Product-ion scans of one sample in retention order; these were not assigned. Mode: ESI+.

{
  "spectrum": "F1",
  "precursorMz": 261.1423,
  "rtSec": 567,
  "mass_to_charge": [49.9605, 130.0642, 143.8153, 146.0597, 147.0690, 155.9704, 160.1174, 163.0511, 188.0646, 189.0769, 208.1426, 209.7688, 218.1118, 226.1474, 249.9866, 254.2133, 259.1098, 259.1476],
  "RelativeIntensity": [64, 93, 59, 88, 45, 47, 46, 46, 74, 44, 86, 45, 48, 100, 51, 45, 45, 49]
}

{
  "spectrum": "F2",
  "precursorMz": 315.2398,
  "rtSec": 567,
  "mass_to_charge": [175.0629, 202.0322, 215.1658, 311.1559, 313.2091, 313.3533],
  "RelativeIntensity": [48, 37, 48, 35, 100, 39]
}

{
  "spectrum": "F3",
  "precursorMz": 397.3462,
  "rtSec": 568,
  "mass_to_charge": [124.0477, 135.0048, 154.0162, 163.8475, 172.9451, 177.1622, 189.0443, 199.0739, 210.9784, 231.0842, 257.1117, 326.9519, 328.1257, 378.7411, 379.2653, 394.2159, 395.1756, 395.2093],
  "RelativeIntensity": [36, 42, 55, 45, 58, 43, 40, 48, 49, 77, 43, 49, 38, 100, 46, 42, 40, 76]
}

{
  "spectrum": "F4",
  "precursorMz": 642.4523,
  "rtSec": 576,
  "mass_to_charge": [166.0931, 177.1091, 228.9597, 301.1340, 311.2543, 341.3386, 375.9363, 393.2123, 438.3035, 448.8547, 470.2904, 488.9738, 567.7732, 632.9323, 639.4014, 639.9512, 640.4100, 640.9508],
  "RelativeIntensity": [49, 23, 21, 18, 16, 18, 22, 23, 21, 18, 20, 18, 24, 18, 100, 21, 47, 22]
}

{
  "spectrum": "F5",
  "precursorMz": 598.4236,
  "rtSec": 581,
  "mass_to_charge": [144.0756, 146.0887, 200.9479, 377.2144, 398.2983, 404.3487, 406.2433, 431.2056, 443.1362, 528.2690, 556.2130, 587.4061, 595.3812, 595.5352, 595.9160, 596.3837, 596.4167, 596.9185],
  "RelativeIntensity": [24, 19, 16, 17, 19, 16, 17, 16, 16, 16, 17, 18, 100, 19, 38, 66, 36, 16]
}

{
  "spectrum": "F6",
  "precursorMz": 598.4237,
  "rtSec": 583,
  "mass_to_charge": [120.0059, 144.0804, 221.1400, 226.9486, 232.1354, 276.1534, 277.1591, 340.2857, 397.3815, 415.2534, 430.9276, 446.8211, 507.3980, 587.3975, 587.9028, 595.3809, 595.9182, 596.4025],
  "RelativeIntensity": [13, 23, 11, 15, 11, 13, 11, 12, 13, 11, 11, 11, 11, 25, 12, 100, 49, 32]
}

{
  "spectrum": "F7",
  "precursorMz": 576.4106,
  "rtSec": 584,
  "mass_to_charge": [133.0882, 179.0686, 188.1070, 200.9591, 210.1119, 223.1357, 293.2112, 323.2996, 358.2611, 439.7625, 442.8664, 462.8041, 507.2948, 553.5133, 554.3609, 573.9037, 574.3495, 574.4028],
  "RelativeIntensity": [46, 31, 34, 38, 27, 28, 28, 28, 28, 31, 30, 32, 29, 31, 37, 100, 43, 93]
}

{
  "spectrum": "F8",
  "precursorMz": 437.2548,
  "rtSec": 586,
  "mass_to_charge": [141.0469, 207.1463, 234.1840, 243.9431, 248.2032, 249.2010, 250.2354, 251.2121, 252.8925, 270.9016, 278.2070, 294.2173, 355.1950, 397.2588, 406.7328, 432.5165, 435.1521, 435.2261],
  "RelativeIntensity": [53, 40, 47, 45, 45, 43, 40, 51, 44, 41, 47, 80, 43, 44, 58, 48, 49, 100]
}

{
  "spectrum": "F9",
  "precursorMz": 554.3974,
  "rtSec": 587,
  "mass_to_charge": [166.0913, 177.1174, 188.1101, 232.1261, 254.1375, 276.1469, 289.1614, 297.2457, 380.7901, 397.3584, 420.8914, 531.2234, 543.3832, 543.8823, 545.4041, 551.3516, 551.6283, 552.3664],
  "RelativeIntensity": [24, 19, 20, 26, 20, 21, 19, 21, 20, 20, 20, 20, 33, 70, 20, 100, 28, 84]
}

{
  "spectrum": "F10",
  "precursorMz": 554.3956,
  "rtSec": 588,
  "mass_to_charge": [188.1072, 216.9266, 232.1294, 321.9670, 381.2908, 416.8709, 417.2447, 417.7448, 422.9293, 485.3470, 490.3038, 543.3828, 543.8863, 544.3912, 551.3535, 551.6431, 551.8386, 552.3802],
  "RelativeIntensity": [27, 31, 22, 26, 24, 22, 53, 40, 22, 29, 25, 52, 75, 42, 99, 32, 24, 100]
}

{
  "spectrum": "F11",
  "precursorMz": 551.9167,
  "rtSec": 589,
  "mass_to_charge": [139.0737, 232.1311, 270.2831, 321.1286, 336.9275, 358.2690, 364.2097, 377.2174, 379.1686, 406.2115, 417.2366, 421.2411, 427.2982, 513.3676, 543.3809, 543.8834, 544.3879, 549.4976],
  "RelativeIntensity": [39, 100, 40, 41, 38, 45, 45, 39, 41, 50, 45, 45, 42, 42, 81, 41, 41, 44]
}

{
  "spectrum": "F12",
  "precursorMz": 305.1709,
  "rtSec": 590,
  "mass_to_charge": [107.0848, 182.8906, 187.9158, 203.2358, 204.1786, 237.2026, 275.1878, 280.0979, 281.0310, 286.9522, 302.1219, 303.1033, 303.1413],
  "RelativeIntensity": [42, 48, 58, 50, 46, 44, 52, 73, 43, 56, 52, 69, 100]
}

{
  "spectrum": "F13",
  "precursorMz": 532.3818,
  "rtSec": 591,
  "mass_to_charge": [135.0001, 173.1489, 188.0985, 259.1313, 265.1681, 380.7771, 416.2647, 465.2249, 487.7946, 497.9892, 521.3627, 521.8637, 522.3571, 522.8720, 529.2826, 529.8239, 529.8868, 530.3123],
  "RelativeIntensity": [49, 51, 57, 46, 50, 45, 43, 48, 44, 59, 43, 100, 44, 46, 43, 75, 55, 57]
}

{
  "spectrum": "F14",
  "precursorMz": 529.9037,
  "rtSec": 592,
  "mass_to_charge": [133.0880, 134.0906, 157.0879, 158.9562, 158.9737, 173.1463, 192.9428, 210.1173, 298.1715, 320.1764, 370.8723, 384.7397, 395.2222, 521.3687, 527.2715, 527.3047, 527.3925, 528.3887],
  "RelativeIntensity": [27, 27, 31, 26, 41, 28, 30, 28, 38, 38, 28, 29, 27, 100, 26, 49, 57, 57]
}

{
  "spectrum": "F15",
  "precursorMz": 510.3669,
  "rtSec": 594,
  "mass_to_charge": [135.0034, 142.0576, 144.0756, 237.0624, 341.3497, 373.2038, 373.2755, 397.2269, 441.2938, 443.3079, 481.2525, 499.3505, 499.8505, 500.8526, 507.3221, 507.8055, 507.8731, 508.3350],
  "RelativeIntensity": [41, 22, 24, 22, 26, 23, 25, 22, 41, 22, 23, 24, 34, 29, 100, 44, 42, 41]
}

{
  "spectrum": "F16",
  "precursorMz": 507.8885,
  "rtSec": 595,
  "mass_to_charge": [156.0426, 169.1953, 188.0989, 253.1487, 254.1342, 276.1498, 288.9174, 312.2943, 314.2522, 320.6935, 324.2018, 363.2267, 379.7729, 385.3612, 418.7820, 453.7959, 499.8532, 500.3417],
  "RelativeIntensity": [54, 56, 52, 56, 58, 65, 62, 55, 51, 58, 51, 51, 63, 54, 53, 66, 100, 61]
}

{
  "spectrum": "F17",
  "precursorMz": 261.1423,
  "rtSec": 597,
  "mass_to_charge": [96.9692, 118.9706, 139.1603, 155.9803, 175.0679, 176.0620, 178.9247, 188.0714, 202.0802, 213.1970, 219.0500, 226.7551, 233.0327, 233.1694, 242.0539, 259.0803, 259.1163, 259.1505],
  "RelativeIntensity": [48, 47, 67, 65, 52, 94, 57, 58, 48, 51, 51, 56, 45, 54, 52, 53, 100, 48]
}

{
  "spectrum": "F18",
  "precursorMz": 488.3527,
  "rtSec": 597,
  "mass_to_charge": [122.0633, 133.0835, 145.0778, 314.7494, 319.1309, 351.1940, 351.7046, 443.2823, 450.7996, 477.3318, 477.3709, 477.8408, 481.2651, 483.8831, 485.2815, 485.7766, 486.3599, 486.8023],
  "RelativeIntensity": [58, 60, 74, 72, 51, 61, 59, 63, 56, 48, 50, 92, 90, 52, 61, 100, 71, 60]
}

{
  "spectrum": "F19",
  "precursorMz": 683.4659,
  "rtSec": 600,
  "mass_to_charge": [144.9582, 220.2120, 226.9523, 232.1075, 236.9337, 262.9829, 314.2769, 328.9334, 358.0654, 394.3769, 435.2598, 625.2324, 640.3973, 657.3754, 664.4852, 680.9465, 681.3776, 681.4465],
  "RelativeIntensity": [54, 67, 100, 58, 62, 55, 62, 49, 63, 64, 53, 59, 67, 49, 49, 63, 58, 51]
}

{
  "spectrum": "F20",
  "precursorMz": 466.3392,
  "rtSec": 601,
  "mass_to_charge": [125.1003, 159.1146, 174.1613, 197.0802, 254.1374, 300.9788, 329.2511, 331.1746, 362.1961, 384.7405, 423.3220, 455.3116, 455.8369, 462.8344, 463.2864, 463.7777, 463.8494, 464.2955],
  "RelativeIntensity": [34, 36, 40, 34, 41, 37, 38, 33, 40, 42, 36, 40, 48, 33, 95, 100, 40, 59]
}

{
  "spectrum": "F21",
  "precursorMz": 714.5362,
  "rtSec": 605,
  "mass_to_charge": [135.1157, 151.1524, 164.0079, 204.2215, 221.2244, 226.9502, 237.2248, 247.2397, 265.2487, 339.2856, 430.8999, 462.2985, 575.5043, 576.5038, 577.5170, 578.5226, 579.5101, 712.4852],
  "RelativeIntensity": [5, 4, 7, 4, 5, 4, 5, 7, 5, 5, 4, 4, 34, 9, 100, 24, 5, 8]
}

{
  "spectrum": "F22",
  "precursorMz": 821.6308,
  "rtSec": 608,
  "mass_to_charge": [135.0000, 137.1375, 209.0345, 270.0210, 295.1425, 346.1707, 347.2895, 352.8959, 542.9150, 658.1249, 694.7687, 746.3304, 759.5092, 762.5046, 817.6176, 818.0430, 818.5855, 818.6247],
  "RelativeIntensity": [100, 67, 50, 52, 52, 52, 51, 47, 62, 51, 50, 50, 49, 99, 50, 47, 85, 93]
}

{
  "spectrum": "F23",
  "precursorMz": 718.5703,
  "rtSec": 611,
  "mass_to_charge": [164.0077, 265.2509, 266.2450, 308.2892, 313.2723, 339.2897, 340.2934, 360.3244, 381.2957, 382.2980, 385.2403, 442.8760, 575.4966, 576.5045, 577.5173, 578.5214, 579.5244, 716.5139],
  "RelativeIntensity": [5, 5, 5, 6, 5, 8, 6, 10, 13, 8, 8, 5, 12, 7, 100, 54, 12, 12]
}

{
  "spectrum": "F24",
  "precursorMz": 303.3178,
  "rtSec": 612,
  "mass_to_charge": [118.0889, 131.0872, 197.2336, 208.1035, 213.8107, 214.9322, 216.0655, 216.1035, 287.1949, 301.0836, 301.1288, 301.2083],
  "RelativeIntensity": [27, 23, 21, 26, 18, 22, 31, 24, 27, 32, 100, 25]
}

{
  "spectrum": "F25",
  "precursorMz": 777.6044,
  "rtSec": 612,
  "mass_to_charge": [146.9839, 256.9645, 303.0945, 321.3204, 341.2500, 360.3123, 432.9379, 437.2540, 440.2629, 441.2927, 442.2986, 443.3001, 535.8037, 575.6410, 591.3516, 604.4235, 726.9446, 773.6255],
  "RelativeIntensity": [34, 17, 24, 19, 23, 18, 18, 17, 20, 100, 40, 23, 19, 21, 19, 20, 19, 24]
}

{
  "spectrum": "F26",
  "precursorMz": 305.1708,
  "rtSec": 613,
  "mass_to_charge": [61.9917, 245.0784, 252.8574, 289.7193, 303.1050, 303.1387, 303.1812],
  "RelativeIntensity": [53, 35, 41, 64, 38, 100, 36]
}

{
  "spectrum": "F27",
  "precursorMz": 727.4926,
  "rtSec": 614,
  "mass_to_charge": [95.0839, 184.0708, 217.0845, 226.9536, 252.8701, 316.0039, 320.8643, 334.0045, 337.1462, 393.3029, 482.3178, 543.4485, 589.5204, 591.5388, 591.5988, 657.3657, 686.4587, 707.7775],
  "RelativeIntensity": [46, 38, 44, 54, 43, 36, 54, 40, 38, 100, 44, 41, 38, 88, 39, 64, 58, 44]
}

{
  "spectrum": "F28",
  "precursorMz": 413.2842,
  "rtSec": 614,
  "mass_to_charge": [88.0876, 189.0166, 197.9719, 208.0375, 213.2031, 261.8353, 278.9271, 286.7769, 301.0197, 301.1413, 323.9830, 366.2623, 373.0022, 374.4060, 399.2394, 410.1822, 411.1893, 411.3416],
  "RelativeIntensity": [45, 30, 34, 30, 41, 50, 33, 33, 38, 100, 36, 32, 32, 39, 41, 38, 36, 83]
}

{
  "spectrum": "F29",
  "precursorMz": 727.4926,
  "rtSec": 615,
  "mass_to_charge": [111.1142, 121.0980, 143.9823, 158.9691, 202.9891, 226.9520, 229.1131, 362.9381, 369.3530, 460.2819, 589.5174, 590.4423, 591.5258, 594.8985, 658.2677, 685.4339, 725.4048, 725.9901],
  "RelativeIntensity": [46, 45, 62, 46, 56, 100, 51, 46, 48, 49, 65, 57, 55, 53, 47, 52, 46, 51]
}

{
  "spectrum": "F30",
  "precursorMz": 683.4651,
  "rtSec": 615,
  "mass_to_charge": [129.9848, 134.9977, 151.9660, 158.9638, 255.2261, 294.9546, 304.9782, 305.1624, 332.9143, 343.0202, 345.0203, 359.2406, 391.2101, 467.2143, 498.9402, 592.3196, 660.7867, 681.4340],
  "RelativeIntensity": [56, 64, 47, 100, 50, 50, 59, 56, 51, 69, 51, 58, 63, 50, 49, 69, 60, 49]
}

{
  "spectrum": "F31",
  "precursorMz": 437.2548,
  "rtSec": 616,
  "mass_to_charge": [134.9954, 165.0132, 210.1204, 232.9841, 233.1148, 242.9400, 272.9419, 297.3135, 307.8935, 320.8606, 336.2699, 371.1754, 377.6547, 402.2586, 411.8563, 423.2437, 434.2555, 434.7531],
  "RelativeIntensity": [66, 69, 78, 62, 69, 74, 67, 71, 67, 78, 78, 67, 79, 71, 100, 74, 90, 72]
}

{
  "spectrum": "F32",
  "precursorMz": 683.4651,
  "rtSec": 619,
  "mass_to_charge": [226.9494, 243.1200, 271.9994, 327.2502, 336.9270, 346.1745, 349.2389, 435.2263, 471.3478, 513.3307, 539.4993, 597.3130, 606.7053, 613.3328, 617.5001, 680.4686, 681.4948, 681.9543],
  "RelativeIntensity": [100, 57, 43, 43, 43, 44, 44, 43, 57, 54, 44, 48, 46, 65, 43, 58, 55, 46]
}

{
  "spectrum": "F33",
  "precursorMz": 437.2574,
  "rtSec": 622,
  "mass_to_charge": [70.9590, 164.0205, 184.8890, 194.2274, 258.9267, 267.1596, 299.1449, 301.9837, 311.2962, 320.8607, 371.1333, 398.0518, 434.1975, 435.2500],
  "RelativeIntensity": [98, 74, 74, 96, 92, 82, 100, 78, 98, 76, 100, 82, 90, 98]
}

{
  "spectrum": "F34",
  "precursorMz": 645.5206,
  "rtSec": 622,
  "mass_to_charge": [216.9233, 226.9531, 228.1956, 230.9297, 267.0996, 271.9764, 273.1852, 359.1313, 362.9268, 421.8900, 430.9161, 459.2752, 461.1233, 488.2214, 557.2782, 586.0513, 595.3841, 643.4294],
  "RelativeIntensity": [36, 70, 35, 39, 45, 41, 45, 33, 37, 36, 33, 58, 35, 35, 34, 34, 33, 100]
}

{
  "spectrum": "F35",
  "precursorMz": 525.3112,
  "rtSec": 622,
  "mass_to_charge": [158.9639, 166.0884, 227.2018, 270.2696, 306.9098, 320.8607, 376.7891, 386.9834, 388.8330, 393.2158, 449.7358, 455.2462, 456.8478, 490.8098, 522.3109, 522.5600, 522.5958, 523.1956],
  "RelativeIntensity": [54, 72, 55, 72, 68, 55, 51, 60, 55, 55, 62, 56, 54, 68, 56, 100, 87, 52]
}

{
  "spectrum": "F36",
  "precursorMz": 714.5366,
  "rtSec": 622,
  "mass_to_charge": [135.0046, 158.9664, 164.0109, 226.9470, 229.2095, 270.9786, 295.9497, 308.2938, 336.1860, 575.4977, 576.5022, 577.2941, 577.5176, 578.5286, 592.8090, 645.4973, 711.4260, 712.4355],
  "RelativeIntensity": [7, 6, 6, 6, 6, 6, 5, 8, 6, 16, 16, 5, 100, 26, 7, 8, 10, 11]
}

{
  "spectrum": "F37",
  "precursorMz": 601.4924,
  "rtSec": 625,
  "mass_to_charge": [173.0784, 199.0905, 213.0666, 214.0785, 226.9500, 259.9457, 265.9666, 304.2421, 315.1413, 353.3969, 364.9460, 391.6785, 430.9449, 498.8958, 530.2595, 598.3344, 599.3292, 599.4039],
  "RelativeIntensity": [54, 59, 54, 48, 93, 51, 57, 52, 65, 55, 50, 70, 94, 50, 57, 50, 51, 100]
}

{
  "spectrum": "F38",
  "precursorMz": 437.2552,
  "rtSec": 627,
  "mass_to_charge": [127.1491, 141.0538, 176.1545, 192.9707, 214.1077, 236.9275, 250.9880, 255.0960, 261.1341, 285.1051, 304.2527, 394.3214, 406.2150, 435.2075, 435.2472, 435.3177, 435.3717],
  "RelativeIntensity": [88, 91, 80, 95, 77, 91, 71, 93, 75, 62, 70, 73, 66, 91, 100, 79, 62]
}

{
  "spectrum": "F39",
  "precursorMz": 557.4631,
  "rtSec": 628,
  "mass_to_charge": [118.9793, 216.9218, 226.9571, 289.9023, 311.2858, 357.1434, 377.9101, 420.3794, 431.1641, 457.2650, 493.3831, 499.2606, 524.3318, 525.8296, 526.3270, 554.3889, 554.8762, 555.3990],
  "RelativeIntensity": [68, 65, 87, 78, 62, 64, 62, 64, 96, 68, 75, 62, 62, 78, 70, 81, 77, 100]
}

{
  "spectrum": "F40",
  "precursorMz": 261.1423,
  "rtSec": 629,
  "mass_to_charge": [102.8573, 109.9470, 113.9211, 114.9107, 122.8670, 143.0932, 172.0277, 175.0630, 210.8998, 259.1210, 259.2212],
  "RelativeIntensity": [73, 56, 44, 40, 55, 56, 42, 100, 46, 56, 78]
}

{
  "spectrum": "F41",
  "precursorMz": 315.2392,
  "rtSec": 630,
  "mass_to_charge": [123.1119, 168.1021, 175.0575, 186.0576, 206.8511, 257.1814, 267.2588, 297.0253, 303.0667, 310.8258, 313.2106],
  "RelativeIntensity": [39, 50, 42, 40, 38, 41, 31, 39, 34, 55, 100]
}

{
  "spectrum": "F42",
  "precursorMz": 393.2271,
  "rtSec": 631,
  "mass_to_charge": [94.8880, 149.0249, 192.0402, 273.9847, 275.7296, 293.1768, 326.1891, 345.3418, 359.2405, 370.0300, 390.2032, 391.1880],
  "RelativeIntensity": [67, 87, 88, 94, 79, 100, 67, 85, 94, 90, 81, 88]
}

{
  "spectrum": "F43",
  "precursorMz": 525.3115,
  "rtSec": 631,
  "mass_to_charge": [120.9886, 216.9144, 240.1322, 261.1692, 281.2478, 298.2953, 305.9518, 321.8627, 324.0545, 387.3316, 388.8484, 393.2183, 455.2544, 491.3959, 522.5605, 523.2693, 523.3199, 523.6008],
  "RelativeIntensity": [32, 35, 36, 35, 33, 40, 51, 56, 34, 43, 31, 49, 32, 38, 100, 32, 35, 45]
}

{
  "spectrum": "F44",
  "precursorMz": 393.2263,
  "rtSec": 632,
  "mass_to_charge": [93.0250, 139.1133, 149.0246, 153.0889, 223.1354, 227.2016, 263.7833, 265.9662, 270.2170, 324.3805, 324.9756, 354.9730, 379.7103, 391.1892],
  "RelativeIntensity": [61, 75, 79, 63, 58, 55, 94, 58, 72, 85, 64, 69, 100, 81]
}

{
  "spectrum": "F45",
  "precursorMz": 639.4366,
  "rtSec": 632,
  "mass_to_charge": [186.0874, 283.2587, 293.1699, 338.2317, 403.0168, 430.9488, 441.1817, 441.3363, 470.4019, 502.2875, 569.3059, 570.3358, 573.3184, 607.8815, 618.3997, 633.5221, 637.1630, 637.4055],
  "RelativeIntensity": [52, 80, 40, 38, 42, 46, 47, 39, 37, 43, 100, 43, 42, 45, 39, 44, 47, 50]
}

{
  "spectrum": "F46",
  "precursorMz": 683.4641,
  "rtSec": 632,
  "mass_to_charge": [121.0608, 158.9587, 226.9512, 283.2801, 287.1476, 303.1463, 342.8542, 389.3900, 408.2983, 408.9781, 554.8521, 587.4581, 613.3749, 650.4854, 669.5507, 680.3538, 681.3794, 681.5323],
  "RelativeIntensity": [65, 55, 97, 61, 100, 69, 62, 59, 55, 57, 61, 55, 69, 55, 58, 57, 80, 58]
}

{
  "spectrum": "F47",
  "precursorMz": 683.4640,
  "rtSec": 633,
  "mass_to_charge": [133.0928, 206.1366, 249.8734, 265.9485, 305.1484, 401.9277, 427.2816, 428.2853, 435.2141, 479.1945, 495.2499, 496.1137, 539.4533, 589.7180, 613.3329, 679.4715, 680.4617, 681.6164],
  "RelativeIntensity": [49, 65, 51, 51, 49, 52, 60, 48, 51, 49, 54, 51, 49, 54, 100, 54, 60, 65]
}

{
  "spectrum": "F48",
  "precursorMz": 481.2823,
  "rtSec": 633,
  "mass_to_charge": [250.0181, 261.1213, 318.1083, 360.9474, 439.4163, 441.3031, 442.3239, 443.3036, 447.2417, 462.2821, 474.2986, 477.2235, 478.3151, 478.3586, 479.0072, 479.2729, 479.7565],
  "RelativeIntensity": [54, 38, 36, 48, 38, 100, 36, 43, 46, 43, 45, 44, 41, 46, 38, 40, 39]
}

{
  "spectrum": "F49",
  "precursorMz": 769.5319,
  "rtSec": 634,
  "mass_to_charge": [78.0779, 158.9629, 195.0036, 224.9344, 226.9517, 227.9597, 237.2370, 261.1695, 264.1780, 430.9134, 431.9205, 432.9305, 459.3181, 498.8989, 566.8852, 701.3864, 766.5389, 767.5358],
  "RelativeIntensity": [26, 68, 90, 25, 100, 28, 24, 22, 23, 40, 24, 23, 23, 36, 62, 35, 81, 66]
}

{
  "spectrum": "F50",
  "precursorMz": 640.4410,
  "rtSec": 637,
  "mass_to_charge": [122.0986, 158.9636, 162.9445, 199.0907, 200.9479, 215.0871, 222.9812, 226.9512, 268.0534, 281.9394, 283.2605, 305.9871, 311.2930, 316.6906, 571.3583, 577.4236, 615.0508, 638.9381],
  "RelativeIntensity": [62, 77, 49, 67, 49, 50, 56, 84, 52, 53, 100, 52, 64, 51, 59, 49, 52, 49]
}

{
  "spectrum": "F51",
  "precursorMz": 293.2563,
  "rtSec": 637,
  "mass_to_charge": [61.9385, 98.1010, 99.0136, 114.0932, 124.0763, 134.1161, 140.1067, 142.1193, 147.1172, 158.1186, 158.9312, 158.9634, 160.1328, 161.1353, 226.9517, 273.2163, 291.1026, 291.1425],
  "RelativeIntensity": [4, 5, 4, 5, 5, 4, 13, 8, 5, 4, 6, 26, 100, 13, 24, 27, 4, 11]
}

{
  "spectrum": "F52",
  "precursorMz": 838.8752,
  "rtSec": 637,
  "mass_to_charge": [135.0000, 158.9632, 173.9695, 226.9518, 227.9533, 259.1636, 259.7854, 265.9591, 353.2997, 356.9628, 362.9249, 401.8238, 430.9075, 566.8802, 634.8803, 700.8181, 702.8558, 771.4841],
  "RelativeIntensity": [9, 20, 10, 100, 15, 10, 10, 21, 9, 11, 17, 10, 26, 30, 9, 10, 23, 14]
}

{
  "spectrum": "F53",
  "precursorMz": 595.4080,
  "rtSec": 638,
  "mass_to_charge": [156.9833, 174.0797, 200.1025, 218.0794, 228.8211, 252.8668, 259.1220, 262.0769, 265.9562, 289.1743, 314.9966, 388.8604, 509.7397, 525.2856, 571.8430, 589.7321, 593.2742, 593.5165],
  "RelativeIntensity": [37, 37, 41, 39, 44, 45, 37, 36, 69, 43, 43, 40, 50, 100, 45, 40, 38, 39]
}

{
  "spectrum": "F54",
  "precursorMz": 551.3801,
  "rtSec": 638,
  "mass_to_charge": [159.9613, 160.0871, 242.9834, 271.1599, 293.1599, 360.3163, 419.1848, 481.2609, 493.8824, 508.5568, 508.8642, 531.4469, 532.4839, 548.3154, 548.4662, 548.6229, 549.3578, 549.4807],
  "RelativeIntensity": [56, 51, 46, 51, 57, 44, 44, 100, 45, 84, 59, 45, 55, 48, 47, 45, 64, 62]
}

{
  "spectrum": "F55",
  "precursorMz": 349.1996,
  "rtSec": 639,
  "mass_to_charge": [66.0702, 160.1339, 164.8523, 184.1845, 218.1911, 219.1827, 235.1058, 239.2361, 318.1544, 334.2555, 335.0890, 347.1301, 347.1686],
  "RelativeIntensity": [52, 42, 48, 52, 47, 55, 42, 56, 43, 49, 40, 41, 100]
}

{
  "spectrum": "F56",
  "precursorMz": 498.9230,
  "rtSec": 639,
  "mass_to_charge": [133.0858, 158.9628, 194.9186, 204.0451, 226.9504, 279.1001, 294.9412, 319.1595, 331.1526, 358.1819, 362.9228, 430.9106, 458.9641, 459.9536, 463.2707, 487.8260, 497.2487, 497.2807],
  "RelativeIntensity": [7, 32, 9, 10, 100, 9, 20, 7, 7, 7, 20, 14, 8, 8, 17, 8, 8, 10]
}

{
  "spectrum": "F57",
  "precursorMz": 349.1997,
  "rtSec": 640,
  "mass_to_charge": [137.1307, 156.1346, 160.1301, 189.0497, 237.0043, 237.2249, 240.2221, 252.9715, 273.2710, 279.1568, 281.9094, 288.8329, 331.2637, 334.9909, 347.1324, 347.1619],
  "RelativeIntensity": [45, 53, 53, 55, 46, 40, 44, 40, 52, 51, 57, 49, 48, 45, 89, 100]
}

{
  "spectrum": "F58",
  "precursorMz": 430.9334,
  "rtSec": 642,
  "mass_to_charge": [119.1552, 158.9643, 165.1642, 225.9741, 226.9508, 227.9556, 294.9315, 358.9809, 362.1960, 385.0839, 397.7267, 415.2529, 416.2516, 428.2402, 428.2918, 428.3576, 429.1718, 429.3178],
  "RelativeIntensity": [5, 18, 5, 6, 100, 9, 7, 6, 6, 5, 6, 15, 10, 12, 8, 5, 6, 22]
}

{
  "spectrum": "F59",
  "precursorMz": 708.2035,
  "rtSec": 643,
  "mass_to_charge": [123.0966, 226.9535, 228.9537, 257.2456, 287.0132, 355.2798, 362.9284, 369.2310, 381.2904, 398.7470, 442.3029, 564.3744, 565.5139, 698.0613, 705.3608, 706.1431, 706.4380, 706.5082],
  "RelativeIntensity": [49, 54, 43, 42, 49, 72, 70, 48, 44, 50, 41, 52, 57, 42, 43, 100, 43, 80]
}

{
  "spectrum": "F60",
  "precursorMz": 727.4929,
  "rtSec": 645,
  "mass_to_charge": [226.9521, 247.2013, 261.1023, 267.0643, 267.1618, 311.2126, 313.2305, 327.2328, 339.2213, 430.9333, 517.0980, 522.1458, 589.5043, 591.5419, 658.3681, 685.4404, 686.4389, 725.1436],
  "RelativeIntensity": [94, 64, 42, 41, 41, 68, 44, 41, 47, 50, 44, 44, 59, 57, 64, 50, 100, 81]
}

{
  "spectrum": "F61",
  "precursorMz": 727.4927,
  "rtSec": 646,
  "mass_to_charge": [175.1027, 209.0407, 226.9496, 238.1514, 265.9730, 303.1194, 375.1965, 421.2453, 441.3584, 485.3208, 566.5230, 591.5319, 593.5176, 613.4143, 655.3678, 656.4531, 685.4181, 725.4589],
  "RelativeIntensity": [46, 36, 100, 33, 39, 33, 33, 35, 39, 41, 35, 35, 35, 33, 39, 42, 41, 46]
}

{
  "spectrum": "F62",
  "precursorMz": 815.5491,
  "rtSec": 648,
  "mass_to_charge": [158.9614, 197.0793, 216.9219, 221.1401, 226.9466, 266.9600, 270.9765, 285.9424, 325.0609, 329.2366, 336.9272, 474.9333, 482.8251, 498.8964, 526.3958, 547.2542, 577.5002, 680.4061],
  "RelativeIntensity": [40, 37, 36, 48, 41, 37, 100, 36, 39, 39, 46, 44, 50, 42, 38, 44, 40, 37]
}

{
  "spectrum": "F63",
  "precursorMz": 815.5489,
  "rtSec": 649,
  "mass_to_charge": [139.1017, 197.0825, 204.9382, 226.9494, 270.9751, 301.1339, 336.9284, 367.2341, 397.2346, 399.2139, 408.9383, 410.2107, 430.9048, 457.2777, 542.9106, 584.9201, 764.0563, 771.8470],
  "RelativeIntensity": [31, 71, 36, 100, 68, 30, 56, 30, 39, 34, 32, 30, 51, 32, 63, 31, 32, 32]
}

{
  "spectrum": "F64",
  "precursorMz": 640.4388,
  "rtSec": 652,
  "mass_to_charge": [163.1122, 171.0638, 226.9502, 230.9239, 230.9844, 240.1511, 244.1543, 284.2762, 341.9823, 364.9275, 488.3450, 550.8066, 566.3757, 569.2956, 569.3551, 585.5367, 637.3892, 638.4589],
  "RelativeIntensity": [58, 64, 94, 58, 55, 58, 57, 52, 58, 55, 53, 74, 60, 74, 58, 52, 100, 57]
}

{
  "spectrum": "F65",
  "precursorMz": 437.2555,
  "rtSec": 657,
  "mass_to_charge": [113.0946, 130.9895, 168.1024, 230.8061, 243.9399, 257.1628, 259.7921, 302.9772, 315.1534, 340.3214, 354.6927, 391.0336, 392.3567, 404.3008, 424.6863, 435.1812, 435.2278, 435.2704],
  "RelativeIntensity": [48, 58, 55, 50, 52, 42, 58, 46, 52, 44, 49, 50, 50, 49, 45, 44, 56, 100]
}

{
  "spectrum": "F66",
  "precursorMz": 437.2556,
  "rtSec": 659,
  "mass_to_charge": [147.8566, 150.1030, 150.9451, 191.2362, 242.9216, 243.9708, 270.9742, 271.7895, 291.9690, 330.1614, 333.2414, 389.3788, 397.1951, 408.2989, 417.2443, 434.1977, 435.2122, 435.3448],
  "RelativeIntensity": [40, 48, 43, 41, 56, 38, 43, 49, 56, 41, 41, 43, 45, 43, 40, 48, 100, 76]
}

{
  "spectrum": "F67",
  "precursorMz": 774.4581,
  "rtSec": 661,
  "mass_to_charge": [158.9659, 159.9701, 167.9847, 226.9520, 265.9701, 362.9285, 407.9576, 413.2067, 430.9197, 499.9045, 566.8906, 567.9043, 706.4372, 707.4559, 729.7919, 771.4884, 771.6471, 772.4887],
  "RelativeIntensity": [11, 11, 10, 44, 10, 12, 10, 12, 18, 10, 10, 11, 28, 10, 10, 100, 11, 50]
}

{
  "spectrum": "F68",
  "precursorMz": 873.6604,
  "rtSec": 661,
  "mass_to_charge": [129.9888, 226.9498, 243.9338, 265.9615, 325.0732, 388.2218, 420.3421, 427.7012, 430.9062, 441.2952, 442.2991, 454.4025, 455.3126, 456.3146, 457.2688, 566.2671, 645.4528, 741.8737],
  "RelativeIntensity": [11, 48, 12, 16, 11, 12, 13, 12, 15, 100, 41, 14, 63, 17, 15, 12, 11, 13]
}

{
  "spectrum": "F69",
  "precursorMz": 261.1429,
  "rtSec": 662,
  "mass_to_charge": [50.0364, 73.9685, 116.0825, 118.0587, 124.8732, 134.0515, 157.8595, 158.1246, 173.0993, 174.1191, 175.0640, 176.0620, 188.0987, 218.8263, 244.2193, 258.1013, 259.0803, 259.1577],
  "RelativeIntensity": [44, 47, 39, 50, 50, 45, 41, 45, 37, 38, 39, 44, 44, 45, 38, 47, 100, 41]
}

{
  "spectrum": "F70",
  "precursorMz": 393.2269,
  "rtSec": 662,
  "mass_to_charge": [198.0336, 226.9597, 314.2272, 325.3238, 362.1956, 372.3301, 377.2526, 386.9872, 390.2820, 391.1960],
  "RelativeIntensity": [61, 67, 67, 96, 90, 52, 61, 91, 70, 100]
}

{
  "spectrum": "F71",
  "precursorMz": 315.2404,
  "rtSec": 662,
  "mass_to_charge": [163.1019, 174.1138, 176.0647, 214.0435, 245.1079, 276.0900, 283.8666, 300.9680, 313.1646, 313.2094, 313.3285, 313.3801],
  "RelativeIntensity": [24, 31, 27, 26, 30, 28, 29, 29, 30, 100, 29, 26]
}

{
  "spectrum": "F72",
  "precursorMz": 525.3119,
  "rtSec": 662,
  "mass_to_charge": [185.0414, 202.0124, 221.9690, 226.9492, 242.9214, 243.1199, 252.8731, 261.1371, 400.1504, 414.7604, 455.2588, 456.9670, 495.3248, 522.4358, 522.5988, 523.2629, 523.5987, 523.6076],
  "RelativeIntensity": [61, 64, 73, 70, 67, 61, 67, 70, 68, 68, 61, 65, 88, 85, 79, 67, 76, 100]
}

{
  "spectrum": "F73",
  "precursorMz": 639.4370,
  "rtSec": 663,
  "mass_to_charge": [153.0915, 165.0106, 175.1340, 186.1391, 226.9552, 243.1758, 283.2715, 311.2922, 364.9371, 495.4533, 498.9003, 501.1115, 540.1741, 551.9694, 569.3159, 594.4280, 622.6625, 637.4058],
  "RelativeIntensity": [26, 26, 29, 31, 100, 29, 29, 54, 34, 35, 26, 26, 27, 27, 35, 28, 26, 40]
}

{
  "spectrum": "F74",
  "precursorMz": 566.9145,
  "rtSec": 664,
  "mass_to_charge": [148.1107, 158.9653, 187.0686, 225.8901, 226.9505, 227.0549, 294.9366, 296.9397, 338.3528, 362.9263, 365.9464, 430.9167, 441.2949, 497.9187, 522.5635, 524.5572, 563.3873, 564.6051],
  "RelativeIntensity": [14, 32, 16, 13, 100, 12, 27, 13, 12, 35, 13, 57, 15, 13, 16, 13, 16, 23]
}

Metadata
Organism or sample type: Pseudomonas
Mass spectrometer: maXis
Preparation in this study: Bacterial cultures extracted with ethyl acetate or methanol; LC-MS on a maXis qTOF.
Extract: methanol
Study: Pseudomonas Isolates HumanLung CF
